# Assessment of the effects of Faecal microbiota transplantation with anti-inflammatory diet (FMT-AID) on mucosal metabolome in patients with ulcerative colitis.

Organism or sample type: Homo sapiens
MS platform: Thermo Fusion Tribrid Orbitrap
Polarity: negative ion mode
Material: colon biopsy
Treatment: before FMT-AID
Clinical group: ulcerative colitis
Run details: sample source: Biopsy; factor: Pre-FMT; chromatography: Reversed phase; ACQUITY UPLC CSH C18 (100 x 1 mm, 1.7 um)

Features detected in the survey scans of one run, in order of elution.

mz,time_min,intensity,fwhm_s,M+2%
330.1673,5.70,1.2e4,20,-
298.1774,5.70,1.0e4,11,-
241.8922,5.70,8.2e3,71,-
305.0637,5.70,7.9e3,9,-
198.0408,5.70,6.6e3,28,-
314.1724,5.73,1.5e4,11,-
426.5610,5.73,1.3e4,94,-
222.0772,5.73,9.6e3,11,-
689.0745,5.73,9.2e3,91,-
261.1246,5.73,7.2e3,7,-
283.0574,5.73,6.3e3,9,-
508.2052,5.76,2.6e4,9,-
284.1618,5.76,1.9e4,14,-
257.9756,5.76,1.4e4,23,-
188.0353,5.76,1.0e4,27,-
437.8486,5.76,9.8e3,165,-
336.1203,5.76,9.0e3,9,-
174.9604,5.76,8.4e3,7,-
202.9609,5.76,6.3e3,36,-
606.0749,5.76,6.2e3,27,-
259.1301,5.79,6.2e4,9,-
196.0050,5.79,5.2e4,23,-
172.0073,5.79,4.5e4,25,-
220.0616,5.79,2.1e4,23,-
229.0289,5.79,1.4e4,14,-
253.0467,5.79,1.4e4,12,-
263.9926,5.79,1.1e4,14,-
221.0304,5.79,1.1e4,249,-
91.2349,5.79,8.6e3,28,-
190.0511,5.82,7.1e4,12,-
434.0261,5.82,4.2e4,7,-
212.9952,5.82,3.0e4,27,-
417.0360,5.82,2.7e4,7,-
206.0459,5.82,2.3e4,12,-
584.3781,5.82,1.8e4,11,-
502.9823,5.82,1.5e4,7,-
101.0065,5.82,1.4e4,21,-
132.8677,5.82,1.2e4,149,-
301.9655,5.82,1.1e4,27,-
234.0409,5.82,1.1e4,9,-
90.7730,5.82,8.6e3,28,-
185.9762,5.82,6.6e3,11,-
369.9529,5.82,6.2e3,16,-
91.0130,5.85,4.6e4,28,-
90.9948,5.85,3.2e4,9,-
140.0352,5.85,1.9e4,491,-
112.9878,5.85,1.4e4,32,-
114.0195,5.85,1.3e4,355,-
141.0556,5.85,1.3e4,432,-
176.0353,5.85,1.1e4,96,-
174.9605,5.85,8.9e3,18,-
239.9949,5.85,8.9e3,16,-
188.0023,5.85,7.1e3,14,-
368.8897,5.85,5.7e3,9,-
393.1235,5.88,2.6e4,75,-
577.2632,5.88,1.3e4,7,-
379.0505,5.88,1.0e4,139,-
222.9494,5.88,9.0e3,25,-
681.2855,5.91,4.7e4,11,-
436.1840,5.91,1.0e4,7,-
137.0355,5.91,7.9e3,25,-
416.2153,5.94,6.4e4,11,-
410.1572,5.94,5.8e4,9,-
465.5832,5.94,1.0e4,64,-
156.0301,5.94,8.5e3,163,-
373.2094,5.94,7.4e3,7,-
109.0293,5.94,6.2e3,27,-
111.0450,5.94,5.1e3,14,-
372.9016,5.97,3.3e4,236,-
648.3004,5.97,2.4e4,7,-
342.1673,5.97,1.2e4,7,-
277.8770,5.97,7.4e3,82,-
325.9012,5.97,6.4e3,41,-
281.1120,6.00,5.5e4,9,-
250.0334,6.00,5.1e4,9,-
127.0399,6.00,1.7e4,355,-
189.0769,6.00,1.5e4,12,-
312.0040,6.00,1.3e4,9,-
371.1938,6.00,8.7e3,9,-
208.9344,6.00,8.1e3,16,-
84.9905,6.00,7.4e3,64,-
204.9667,6.00,6.9e3,14,-
112.9990,6.03,2.0e4,16,-
175.0975,6.03,1.5e4,12,-
328.1516,6.03,1.1e4,12,-
701.4210,6.03,8.9e3,7,-
138.0276,6.03,7.7e3,23,-
299.9244,6.03,7.0e3,23,-
254.9913,6.03,6.7e3,32,-
246.8866,6.06,2.6e4,217,-
735.3326,6.06,2.1e4,9,-
176.9603,6.06,1.7e4,308,-
183.0663,6.06,1.5e4,11,-
202.0180,6.06,1.1e4,44,-
136.8916,6.06,1.0e4,87,-
169.0506,6.06,9.6e3,192,-
252.9036,6.06,8.4e3,130,-
283.8931,6.06,7.8e3,52,-
177.9031,6.06,7.6e3,78,-
91.0990,6.06,5.8e3,9,-
660.2752,6.09,2.0e4,7,-
114.9897,6.09,1.4e4,313,-
139.0399,6.09,1.3e4,59,-
668.0960,6.09,1.1e4,130,-
529.2631,6.12,1.4e4,9,-
289.9345,6.12,1.1e4,160,-
222.9499,6.12,1.1e4,28,-
112.9831,6.12,1.0e4,36,-
701.3841,6.12,9.7e3,7,-
174.9516,6.12,9.5e3,39,-
565.0481,6.12,6.1e3,14,-
178.9777,6.15,7.8e4,320,-
91.0130,6.15,4.5e4,25,-
446.0721,6.15,2.0e4,96,-
421.8836,6.15,1.1e4,107,-
197.9632,6.15,9.2e3,41,-
256.9553,6.18,5.7e4,201,-
220.0649,6.18,4.5e4,9,-
211.0612,6.18,2.4e4,466,-
175.0612,6.18,7.7e3,27,-
193.0718,6.18,7.0e3,16,-
121.0657,6.18,6.2e3,16,-
174.0020,6.21,3.0e4,124,-
104.9537,6.21,2.1e4,327,-
90.9950,6.21,1.5e4,20,-
460.1075,6.21,1.4e4,76,-
89.0151,6.21,1.2e4,76,-
327.8594,6.21,8.8e3,83,-
394.8913,6.21,7.7e3,36,-
184.0979,6.21,7.4e3,32,-
582.8810,6.21,7.3e3,32,-
458.0777,6.21,6.1e3,14,-
150.0559,6.21,5.6e3,25,-
146.9232,6.24,3.6e4,30,-
411.1271,6.24,2.2e4,9,-
286.9699,6.24,9.2e3,188,-
100.0038,6.24,7.2e3,55,-
249.9640,6.24,5.8e3,18,-
191.9463,6.27,2.8e4,304,-
246.0385,6.27,1.9e4,11,-
375.8781,6.27,1.8e4,94,-
413.2044,6.27,1.1e4,9,-
576.8641,6.27,9.5e3,103,-
268.8686,6.27,9.4e3,169,-
121.9439,6.27,9.1e3,103,-
127.0763,6.27,8.8e3,14,-
700.3795,6.27,8.0e3,16,-
91.0016,6.29,3.3e4,7,-
218.9824,6.29,2.0e4,242,-
201.0769,6.29,1.3e4,73,-
193.9519,6.29,1.2e4,210,-
197.0222,6.29,8.1e3,50,-
309.8566,6.29,5.4e3,12,-
91.0126,6.32,4.2e4,11,-
315.0964,6.32,2.7e4,7,-
263.0093,6.32,2.4e4,215,-
139.0035,6.32,1.2e4,371,-
233.1032,6.32,8.2e3,7,-
336.0430,6.32,5.8e3,27,-
237.9793,6.35,6.6e4,16,-
304.9141,6.35,5.4e4,292,-
252.0879,6.35,2.3e4,9,-
180.0302,6.35,2.2e4,400,-
203.0925,6.35,2.2e4,11,-
215.0562,6.35,1.3e4,11,-
299.9498,6.35,1.2e4,21,-
305.9668,6.35,1.1e4,16,-
224.9994,6.35,6.5e3,36,-
314.8741,6.35,6.0e3,23,-
327.9213,6.35,5.8e3,7,-
424.1221,6.38,3.0e4,11,-
179.0560,6.38,2.8e4,148,-
208.0544,6.38,1.8e4,457,-
259.9338,6.38,1.3e4,279,-
381.2145,6.38,7.2e3,9,-
203.0866,6.38,6.8e3,18,-
367.9372,6.38,6.7e3,11,-
220.0252,6.38,6.2e3,16,-
272.0001,6.38,5.6e3,18,-
287.1074,6.41,2.7e4,16,-
119.9468,6.41,2.5e4,190,-
254.9695,6.41,1.1e4,20,-
263.1039,6.41,1.0e4,18,-
418.0970,6.41,8.4e3,123,-
174.9305,6.41,6.9e3,16,-
335.8911,6.44,6.5e4,199,10
157.0117,6.44,5.7e4,318,-
91.0129,6.44,4.0e4,11,-
228.9603,6.44,2.7e4,203,-
170.0822,6.44,1.0e4,27,-
248.9001,6.44,8.6e3,105,-
311.9346,6.44,7.7e3,76,-
330.8994,6.44,7.6e3,82,-
145.9416,6.44,7.0e3,37,-
213.0769,6.44,5.2e3,14,-
318.1461,6.47,3.1e4,11,-
306.9377,6.47,2.5e4,199,-
191.0350,6.47,2.3e4,7,-
902.4384,6.47,2.1e4,16,-
166.9243,6.47,1.6e4,315,-
